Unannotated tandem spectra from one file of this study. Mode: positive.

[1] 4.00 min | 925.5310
426.2126:683;442.1966:832;463.2002:714;637.3127:999;669.3354:763;685.8448:683;693.3680:748;695.3322:772;795.3831:909;858.4536:880;917.9442:862

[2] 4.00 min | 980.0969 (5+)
355.0638:550;550.2928:577;694.3294:560;723.3327:622;796.3955:700;882.4354:622;923.4623:534;931.9556:801;932.4750:999;981.9874:576;1220.5599:942;1286.6672:666;1379.2228:579;1479.6891:531

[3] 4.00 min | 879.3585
402.2159:404;426.2125:737;444.2272:999;520.2493:402;535.2272:425;543.2928:655;608.3067:502;608.8224:420;715.3589:409;745.3761:703;756.3755:559;813.4071:460;823.3848:381;858.4536:530

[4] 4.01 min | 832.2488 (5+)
285.0105:392;285.1345:380;299.0635:585;301.0443:999;355.0710:586;491.2770:329;695.3519:340;822.3712:343;842.4532:364;905.4736:376;943.4841:405;982.8799:455;1007.4800:447;1251.5803:459

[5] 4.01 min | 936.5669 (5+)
324.1456:798;337.1479:523;342.1540:982;358.1725:863;373.1898:855;426.2125:999;444.2299:985;473.2383:529;520.2493:610;535.2272:544;756.8894:662;823.3848:587;882.4354:546;1221.5675:532

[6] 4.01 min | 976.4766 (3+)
201.1220:394;209.1406:291;212.1036:330;225.0971:288;226.1193:523;227.1044:413;235.1178:520;237.1355:309;240.1351:667;254.1505:374;261.0191:730;301.0274:575;342.1540:481;355.0636:999

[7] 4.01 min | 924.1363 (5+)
323.1705:651;325.1503:488;327.1674:600;337.1877:999;343.1617:498;355.1644:892;382.2115:536;394.2063:533;426.1936:561;497.2337:517;571.2729:535;770.3673:491;971.4687:522;1444.6993:529

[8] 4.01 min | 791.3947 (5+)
284.1241:551;297.1572:613;301.0555:813;311.1728:542;337.1878:727;426.2031:574;437.9845:999;637.2955:462;697.1861:462;745.3762:529;782.8665:421;858.4806:477;1359.5851:542;2695.8752:491

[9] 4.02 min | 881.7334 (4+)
249.0993:839;254.1496:999;260.1432:710;267.1080:715;273.1177:656;274.1263:771;283.1393:639;285.1307:899;324.1458:829;342.1521:834;358.1718:687;373.1889:672;426.2141:678;444.2284:996

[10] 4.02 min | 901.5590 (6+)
373.1864:764;426.2140:699;444.2301:999;471.2552:451;501.2812:459;543.2927:570;608.3122:704;745.3788:812;755.8913:732;756.3835:838;781.1525:452;796.3712:475;797.3854:506;858.4534:533

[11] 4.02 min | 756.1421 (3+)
169.0965:454;169.1340:805;171.1132:500;173.1283:999;186.0868:563;186.1246:751;195.0884:473;197.1285:547;201.1219:470;231.1250:462;235.1174:651;240.1346:498;285.1337:484;444.2279:432

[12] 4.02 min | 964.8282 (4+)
266.1509:567;270.1100:481;272.1227:583;284.1241:426;297.1575:999;301.0274:596;311.1713:884;323.1705:598;327.1674:401;329.1457:403;337.1479:484;337.1877:810;343.1617:415;355.1644:692

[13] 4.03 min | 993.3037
426.2096:802;444.2277:999;543.2927:638;559.2842:644;694.3292:575;706.8499:665;723.3533:566;735.3634:560;755.8843:605;756.3789:843;780.8991:892;790.3977:558;813.4069:622;942.4580:585

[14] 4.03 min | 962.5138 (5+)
337.1878:551;355.0638:999;398.1937:578;498.2351:580;507.9990:561;665.3381:667;797.3856:685;823.3848:658;846.4045:751;854.9542:535;1237.5817:553;1356.7909:649;1385.0146:565;1414.6416:610

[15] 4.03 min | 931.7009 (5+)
324.1456:891;340.1652:528;342.1540:952;343.1617:556;354.1749:586;373.1898:787;426.2125:952;444.2299:999;608.3067:734;745.3762:670;756.1299:570;756.3979:766;1095.5237:537;1110.5460:618

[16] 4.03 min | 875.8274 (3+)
183.1491:729;186.0869:644;186.1257:999;187.0718:455;197.1285:785;201.1251:622;226.1193:629;226.1558:528;227.1044:604;231.1250:502;235.1178:852;237.1354:562;240.1350:679;301.0161:583

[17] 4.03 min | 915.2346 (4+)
254.1505:270;273.1181:253;285.1293:233;286.1399:228;297.1517:222;301.0443:517;312.1348:910;330.1493:999;357.1776:251;358.1725:221;415.2359:353;443.2265:460;444.2299:261;1015.4570:232

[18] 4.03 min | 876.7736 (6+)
426.2126:839;444.2299:999;520.2621:730;520.3640:588;543.2928:593;705.3596:646;711.3502:671;735.3636:687;755.8845:682;756.1523:815;756.3979:722;1088.5507:831;1134.5677:703;1587.7368:701

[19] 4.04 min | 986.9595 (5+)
341.1845:795;735.3636:712;882.4355:623;1103.5474:815;1134.5677:799;1164.2661:643;1176.0830:768;1195.6783:642;1286.9646:784;1300.6025:999;1327.6538:753;1441.3452:764;1630.6266:784;4342.1929:818

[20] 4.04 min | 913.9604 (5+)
325.1881:499;330.1480:999;342.1540:658;357.1776:526;443.2265:647;561.9061:585;756.3756:527;841.4305:489;879.4321:480;881.4795:638;908.4644:496;993.4841:500;1163.5840:548;1472.1415:656

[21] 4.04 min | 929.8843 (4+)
284.1241:999;285.1345:683;301.0218:630;311.1728:602;342.1540:582;366.1402:657;444.2299:541;858.4806:613;1162.5621:563;1172.6268:525;1220.5142:524;1282.6141:525;1286.6672:583;1294.3812:518

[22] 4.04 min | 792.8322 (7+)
426.2128:627;444.2278:999;471.2607:400;501.2872:420;520.2595:519;543.3007:530;608.3250:499;700.3568:478;745.3788:533;756.3770:507;858.4585:647;924.4216:464;993.4489:400;1286.6768:415

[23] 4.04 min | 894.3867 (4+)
250.1235:495;273.0698:610;301.0442:438;388.1015:999;473.1831:427;501.1827:747;572.2269:466;590.1686:453;894.3875:960;1031.4175:587;1144.5354:549;1215.5498:724;1286.5781:888;1287.6090:435

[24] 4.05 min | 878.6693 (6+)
394.2147:591;402.2159:612;444.2299:999;703.3729:627;769.4042:666;827.4069:738;892.4248:691;1051.8384:761;1082.5227:812;1116.6497:665;1158.5724:888;1294.6312:718;1368.6714:786;1396.6520:967

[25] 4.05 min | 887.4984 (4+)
254.1157:650;254.1505:766;258.1108:834;269.1262:621;270.1100:684;272.1227:704;284.1241:745;297.1572:916;301.0442:580;311.1691:942;323.1704:571;337.1898:999;355.1644:758;444.2198:590

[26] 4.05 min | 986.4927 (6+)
422.7016:700;444.2299:693;542.2341:712;620.3362:721;847.4365:783;882.4636:920;924.4573:955;937.7858:743;960.5107:671;1108.9983:870;1137.5273:844;1302.8209:999;1331.6615:922;1383.0800:918

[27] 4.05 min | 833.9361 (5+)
285.1312:781;324.1470:591;342.1518:729;358.1708:752;373.1883:667;426.2141:648;444.2284:999;608.3089:725;745.3776:737;756.3763:564;858.4545:695;924.4269:511;1163.5411:509;1220.5129:549

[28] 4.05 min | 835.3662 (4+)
231.1248:715;235.1180:999;237.1369:554;240.1349:608;249.0997:415;254.1503:490;260.1431:371;273.1176:383;274.1264:420;285.1316:496;324.1465:447;342.1523:463;358.1724:375;444.2292:533

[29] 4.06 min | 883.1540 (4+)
250.1233:301;273.0692:371;388.1020:974;473.1813:439;501.1846:999;572.2267:916;643.2592:550;696.2742:258;811.2922:300;910.3781:506;1009.4430:548;1122.5288:314;1193.5596:262;1264.6188:265

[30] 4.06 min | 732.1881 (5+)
256.1280:337;271.1039:365;301.0498:388;312.1393:999;330.1472:912;346.1773:360;357.1776:470;415.2449:419;443.2365:771;444.2299:424;459.1496:319;556.3145:294;558.2493:345;969.4566:328

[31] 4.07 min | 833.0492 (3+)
173.1285:928;183.1482:835;186.0869:631;186.1242:876;195.1118:454;197.1285:999;211.1452:554;213.0852:419;226.1193:490;231.1250:420;235.1178:751;240.1350:593;285.1344:402;301.0386:693

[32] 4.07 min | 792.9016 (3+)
169.0613:561;169.0963:750;169.1343:666;173.1283:999;186.0870:629;186.1248:960;195.0883:490;197.1280:759;201.1215:512;226.1192:516;231.1249:633;235.1179:766;237.1353:511;240.1351:850

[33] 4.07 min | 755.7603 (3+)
169.0601:439;169.1339:779;171.1134:467;173.1279:999;186.0866:559;186.1242:728;195.0884:487;197.1281:775;201.1245:460;235.1176:629;237.1367:435;240.1347:554;274.1241:451;285.1330:519

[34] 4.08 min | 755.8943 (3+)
166.0621:538;169.0599:466;169.1342:928;171.1133:479;173.1281:999;186.0867:512;186.1244:798;195.0884:540;197.1273:776;201.1248:480;231.1250:588;235.1179:650;240.1346:486;285.1320:555

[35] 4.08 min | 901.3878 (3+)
186.0872:317;186.1224:403;195.0884:215;197.1283:379;201.1217:213;225.0979:189;231.1237:274;235.1184:418;237.1354:195;240.1361:233;261.0201:796;285.1313:196;355.0643:999;356.0644:246

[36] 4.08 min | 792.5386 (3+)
166.0621:468;169.0963:920;169.1340:714;171.1140:464;173.1282:999;186.0867:661;186.1246:981;195.0883:460;197.1276:768;226.1191:570;227.1028:503;231.1249:622;235.1182:766;240.1349:990

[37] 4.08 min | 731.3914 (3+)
155.0809:230;156.0764:213;171.1133:374;173.1283:278;183.0769:196;200.1028:363;201.1250:157;213.0886:166;226.1558:164;231.1246:745;253.0920:254;271.1036:999;299.1673:178;301.0442:161

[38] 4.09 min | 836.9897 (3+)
173.1281:999;186.0865:862;186.1244:983;195.0883:546;197.1279:996;201.1246:538;231.1249:781;235.1179:930;237.1365:553;240.1339:670;254.1504:459;285.1320:467;324.1454:503;342.1528:477

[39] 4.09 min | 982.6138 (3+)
212.1036:602;212.1401:499;225.1007:516;226.1193:743;231.1250:697;235.1178:953;237.1355:741;240.1351:951;249.0990:521;254.1505:635;267.1090:485;301.0330:999;324.1456:540;1224.6442:470

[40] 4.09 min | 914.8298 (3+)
195.1118:816;197.1285:918;199.1072:677;213.0853:618;221.1050:485;226.1193:809;227.1007:477;235.1178:978;237.1355:537;240.1351:999;255.1101:466;273.1181:476;301.0498:788;324.1456:700

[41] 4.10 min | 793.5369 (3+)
169.0611:493;169.0962:500;169.1342:646;171.1137:452;173.1282:999;186.0869:655;186.1248:909;195.0883:542;197.1278:803;201.1216:490;231.1248:601;235.1178:874;237.1368:471;240.1350:694

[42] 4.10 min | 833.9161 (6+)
342.1516:686;358.1716:815;373.1881:656;426.2134:716;444.2285:999;543.2975:645;608.3090:829;646.3009:512;700.3629:455;745.3767:608;756.1285:465;756.3790:826;858.4653:648;1286.6757:464

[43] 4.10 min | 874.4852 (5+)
301.0218:999;324.1456:659;342.1540:447;501.1850:355;510.2558:343;535.2272:551;552.2798:418;746.3821:518;884.4933:434;889.4559:369;894.9199:399;1176.6028:427;1196.3000:378;1282.6141:448

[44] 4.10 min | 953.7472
426.2125:759;444.2299:999;543.3064:475;608.3067:492;723.3535:473;731.3768:607;731.6104:516;745.3762:857;755.8845:744;756.1299:758;756.3755:879;756.6436:487;781.1526:504;858.4536:501

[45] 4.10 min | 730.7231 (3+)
155.0805:263;156.0769:157;171.1138:381;173.1284:314;183.0772:180;187.0718:160;200.1034:382;201.1250:165;213.0886:168;226.1558:155;231.1252:776;253.0925:193;271.1034:999;299.1689:156

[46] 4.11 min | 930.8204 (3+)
195.0884:526;195.1118:559;197.1277:999;201.1251:505;225.0971:505;226.1193:675;226.1558:510;231.1250:626;235.1175:992;237.1354:477;240.1357:823;254.1505:508;285.1345:425;301.0330:638

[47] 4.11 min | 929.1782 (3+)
197.1285:650;201.1251:412;226.1193:633;226.1558:459;227.1044:566;231.1250:484;235.1183:999;240.1351:704;249.0990:545;255.1101:472;284.1241:432;301.0162:428;301.0554:433;342.1540:462

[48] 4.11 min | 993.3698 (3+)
209.1422:409;218.1145:396;225.0986:383;231.1250:605;235.1181:999;237.1368:536;240.1345:599;249.0991:463;254.1504:501;273.1178:422;274.1258:498;285.1306:464;324.1460:492;342.1515:444

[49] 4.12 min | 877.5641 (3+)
183.1491:397;186.0869:557;186.1250:706;195.0884:343;195.1148:418;197.1286:999;201.1220:390;226.1193:500;226.1522:321;227.1044:414;235.1178:541;240.1350:491;285.1345:343;301.0554:362

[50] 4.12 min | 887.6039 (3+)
186.0871:277;186.1224:575;187.0722:307;195.1118:260;197.1280:375;199.1072:447;201.0865:261;209.0909:279;226.1193:642;226.1555:494;227.0999:547;231.1250:279;235.1189:376;240.1350:999

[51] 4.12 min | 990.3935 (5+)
342.1514:647;373.1884:689;426.2122:685;444.2285:999;543.2964:527;731.3760:580;745.3793:579;755.8888:603;756.1320:907;756.3776:708;756.6426:470;780.6584:429;781.1583:501;858.4585:486

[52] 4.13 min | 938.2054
426.2125:760;444.2299:999;501.2814:482;520.2493:471;543.3064:488;608.8224:592;693.3288:452;706.3460:465;707.1124:493;756.1299:706;756.3979:497;780.8949:474;790.3979:458;858.4536:543

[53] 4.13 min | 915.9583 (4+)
254.1505:706;273.1181:592;285.1345:550;297.1572:746;301.0162:999;325.1881:572;342.1540:598;860.9431:565;915.9471:566;928.2407:599;978.4952:560;1083.2878:556;1548.0854:559;1585.7692:573

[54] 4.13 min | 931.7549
426.2139:745;444.2280:999;471.2551:387;543.3025:548;608.3113:598;646.2987:423;731.1244:446;745.3806:754;755.8932:696;756.1331:939;756.3750:933;756.8892:400;781.1572:482;858.4598:548

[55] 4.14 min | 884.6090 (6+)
373.1898:562;426.2125:703;444.2307:999;543.2928:566;608.3228:438;700.3587:519;756.3755:531;797.3856:407;823.3594:404;858.4536:575;924.4271:429;1165.5464:519;1221.5217:414;1267.6084:452

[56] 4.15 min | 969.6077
426.2031:498;438.2798:441;444.2199:596;579.2861:445;643.2960:439;752.3941:521;755.8845:540;757.3591:587;785.4595:999;802.0469:494;806.4049:484;858.4536:449;865.4078:473;895.1499:519

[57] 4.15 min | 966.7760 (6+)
444.2199:610;466.7197:758;483.2297:646;578.2846:638;748.8618:726;814.4541:999;911.4701:745;919.7681:769;1026.5237:809

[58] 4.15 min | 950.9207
444.2299:778;535.2272:862;707.3547:676;716.3459:747;724.6292:724;756.1300:653;756.3979:999;757.3143:667;779.3979:712;796.3714:673;840.4095:725;892.4248:779;909.4646:717;945.4783:681

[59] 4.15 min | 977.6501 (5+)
342.1608:728;343.1618:685;354.1749:999;373.1898:609;539.2643:626;756.3756:711;866.4199:631;886.4166:600;932.4750:637;953.5187:770;1043.5021:687;1339.2581:876;1397.6611:838;1480.2393:775

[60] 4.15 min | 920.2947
409.1718:832;535.2272:898;556.2863:876;565.2814:813;579.2861:801;588.6325:864;588.9546:816;706.3259:879;707.5972:801;747.3462:999;756.3755:901;797.3856:751;824.3749:840;882.4354:844

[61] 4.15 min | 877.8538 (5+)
301.0443:999;373.1898:453;386.2053:447;444.2299:673;601.2974:459;670.3404:402;731.1221:385;757.8964:434;958.4688:444;975.4792:409;1022.4754:392;1038.5621:382;1153.5511:439;1353.1500:410

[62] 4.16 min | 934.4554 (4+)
260.1423:695;267.1065:603;272.1270:593;273.1218:681;274.1248:937;284.1242:555;285.1299:866;324.1458:881;342.1510:837;358.1714:562;373.1879:701;426.2123:787;444.2278:999;756.3990:623

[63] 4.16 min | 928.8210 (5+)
342.1540:925;343.1618:828;426.2031:823;536.2390:802;635.2968:801;739.3832:825;895.4087:814;904.9765:776;1175.6069:865;1209.6022:893;1210.5963:982;1224.1383:845;1248.6858:999;1773.9475:874

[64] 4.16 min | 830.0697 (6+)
352.1515:784;444.2299:999;708.3454:754;856.4860:716

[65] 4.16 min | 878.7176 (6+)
366.1402:597;373.1898:999;382.2116:558;444.2199:752;746.3821:578;756.3979:800;796.3714:597;858.4536:544;1064.5499:626;1067.5391:615;1165.5465:708;1170.9475:620;1172.2390:589;3924.1157:662

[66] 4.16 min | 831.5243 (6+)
342.1540:799;382.2036:682;427.2062:664;444.2299:899;542.2476:609;619.3092:659;872.4745:767;882.4355:681;934.4651:663;1430.3066:999

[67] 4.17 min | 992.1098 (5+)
342.1504:718;373.1882:630;426.2145:752;444.2286:999;731.3775:480;731.8657:415;745.3813:570;756.1337:576;756.3783:921;756.6379:484;756.8873:429;781.1566:470;781.4153:427;858.4632:444

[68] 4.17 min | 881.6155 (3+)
186.0865:804;186.1246:905;195.0882:580;197.1278:978;201.1246:450;231.1248:700;235.1176:999;237.1363:552;240.1345:555;249.0989:476;254.1502:506;285.1306:453;324.1463:477;444.2280:478

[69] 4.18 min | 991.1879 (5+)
342.1515:638;373.1886:652;426.2122:658;444.2287:999;543.3000:517;731.1248:546;731.3712:462;745.3779:562;755.8900:438;756.1351:901;756.3973:828;756.6370:475;780.8994:538;858.4586:498

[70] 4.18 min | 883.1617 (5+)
302.1579:605;324.1446:999;342.1538:859;358.1703:915;373.1896:727;396.2219:595;426.2136:724;444.2285:971;471.2542:600;745.3758:606;785.4109:593;796.3921:778;813.4060:731;1220.5181:684

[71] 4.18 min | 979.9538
451.2267:520;583.2880:519;588.6325:645;588.9700:649;670.3404:499;694.3294:511;747.3681:540;796.8782:522;805.8889:569;823.3848:500;846.4310:556;847.4099:572;931.9556:908;932.4750:999

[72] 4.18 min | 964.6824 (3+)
199.1075:500;201.0853:214;209.0919:247;226.1192:713;226.1558:417;227.1007:663;240.1350:999;241.0806:209;254.1113:239;258.1087:263;297.1572:253;311.1728:269;337.1877:257;355.1643:217

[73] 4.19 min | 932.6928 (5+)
324.1448:702;342.1606:665;358.1696:686;373.1868:641;426.2116:773;444.2275:999;543.2936:534;608.3235:579;731.3763:574;745.3926:612;755.8862:588;756.1511:557;756.3943:696;858.4576:670

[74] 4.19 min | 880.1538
426.2120:658;444.2278:999;543.2975:734;608.3073:711;608.8247:526;646.3015:407;707.3567:456;745.3785:734;755.8885:649;756.1329:629;756.3971:787;813.4070:428;823.3744:389;858.4600:688

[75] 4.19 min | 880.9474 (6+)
373.1870:569;426.2128:841;444.2278:999;501.2979:464;543.2979:675;608.3078:653;608.8226:540;707.3575:502;731.3760:474;745.3755:796;756.1342:577;756.3779:661;756.6420:491;858.4623:799

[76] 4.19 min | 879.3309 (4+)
249.0990:480;254.1505:999;257.1386:498;273.1181:493;274.1239:565;285.1345:753;295.1384:421;301.0162:514;342.1540:592;358.1725:472;396.1713:569;426.2126:525;444.2299:787;543.2928:464

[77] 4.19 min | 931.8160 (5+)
324.1456:731;342.1540:548;373.1898:507;426.2125:757;444.2296:999;745.3761:608;751.6414:436;751.8847:432;755.8845:527;756.1299:652;756.3755:692;813.3821:433;1163.5413:489;1220.5140:437

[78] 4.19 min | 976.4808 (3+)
201.1251:358;226.1193:685;227.1044:415;231.1250:414;235.1178:745;237.1355:535;240.1351:656;255.1101:340;284.1241:354;301.0330:999;324.1456:403;342.1608:385;495.2993:370;976.4938:668

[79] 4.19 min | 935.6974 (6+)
426.2115:653;444.2268:999;543.2964:521;608.3227:392;646.3191:325;731.6315:348;745.3760:398;756.3754:440;796.3953:426;823.3846:343;858.4633:509;993.4839:345;1163.5411:359;1286.6174:364

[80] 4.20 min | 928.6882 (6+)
666.3341:499;668.3328:528;724.3781:682;740.3986:487;753.3477:582;796.3955:999;830.4814:621;853.4266:564;930.4913:951;968.4852:680;997.5304:636;1068.4758:634;1505.7527:768

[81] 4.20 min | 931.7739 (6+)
426.2129:705;444.2282:999;543.3016:585;608.3110:512;646.3041:388;731.1314:462;731.3765:514;745.3791:602;755.8859:646;756.1321:668;756.3832:518;780.8995:474;840.4479:369;858.4572:747

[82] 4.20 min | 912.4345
655.3199:999;770.3674:884

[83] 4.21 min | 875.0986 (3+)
186.0869:777;186.1255:943;195.0884:625;197.1285:697;201.1220:605;226.1193:712;226.1558:410;231.1250:629;235.1190:999;237.1354:502;240.1350:508;254.1505:429;267.1090:410;301.1508:408

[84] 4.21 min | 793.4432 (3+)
166.0620:523;169.0609:550;169.0961:599;169.1338:829;173.1281:999;186.0866:710;186.1245:977;195.0883:596;197.1279:886;201.1247:511;231.1249:644;235.1177:887;240.1348:793;324.1467:497

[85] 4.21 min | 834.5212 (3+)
173.1277:846;186.0862:782;186.1243:999;195.0882:606;197.1275:881;201.1240:568;231.1248:725;235.1209:956;237.1359:580;240.1339:566;254.1502:472;285.1305:495;324.1458:445;444.2272:490

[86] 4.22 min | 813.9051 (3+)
169.0990:636;169.1344:660;173.1283:634;181.0623:308;181.0989:491;183.1491:666;186.1223:597;195.1118:279;199.1072:315;201.1220:467;226.1193:374;226.1558:346;240.1350:410;301.0386:999

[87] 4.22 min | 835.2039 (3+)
173.1281:894;186.0868:780;186.1247:999;195.0882:594;197.1279:902;201.1246:537;225.0982:462;231.1247:644;235.1178:930;237.1360:606;240.1351:555;254.1501:464;274.1254:480;285.1320:525

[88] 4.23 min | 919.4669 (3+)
195.0884:433;197.1276:999;201.1246:552;226.1193:440;231.1250:717;235.1182:924;237.1353:562;240.1348:671;249.0990:504;254.1498:728;285.1344:517;301.0386:424;324.1455:456;342.1540:427

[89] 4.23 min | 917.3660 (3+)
195.0884:599;197.1288:999;209.1406:519;226.1193:668;226.1558:492;231.1252:894;235.1182:972;237.1354:545;240.1350:786;249.0990:482;254.1497:762;285.1345:509;301.0330:485;324.1455:475

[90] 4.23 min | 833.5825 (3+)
173.1282:994;186.0864:743;186.1245:962;195.0884:534;197.1287:981;201.1251:481;225.1007:445;231.1250:917;235.1177:999;237.1357:607;240.1348:842;254.1505:426;274.1238:464;444.2298:430

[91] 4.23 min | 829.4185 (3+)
171.1138:607;173.1283:680;186.1250:567;197.1285:877;199.1072:500;201.1251:569;209.0919:425;213.0886:536;217.1358:416;226.1193:714;226.1558:746;237.1354:497;240.1350:776;301.0442:999

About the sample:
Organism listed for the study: Rattus norvegicus
Acquired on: Thermo Q Exactive HF-X Orbitrap
This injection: method: positive ion mode, reversed phase HSS T3; chromatography: Reversed phase; ACQUITY UPLC HSS T3 (100 x 2.1mm,1.8um); material: Rat H9C2 cell line
Study: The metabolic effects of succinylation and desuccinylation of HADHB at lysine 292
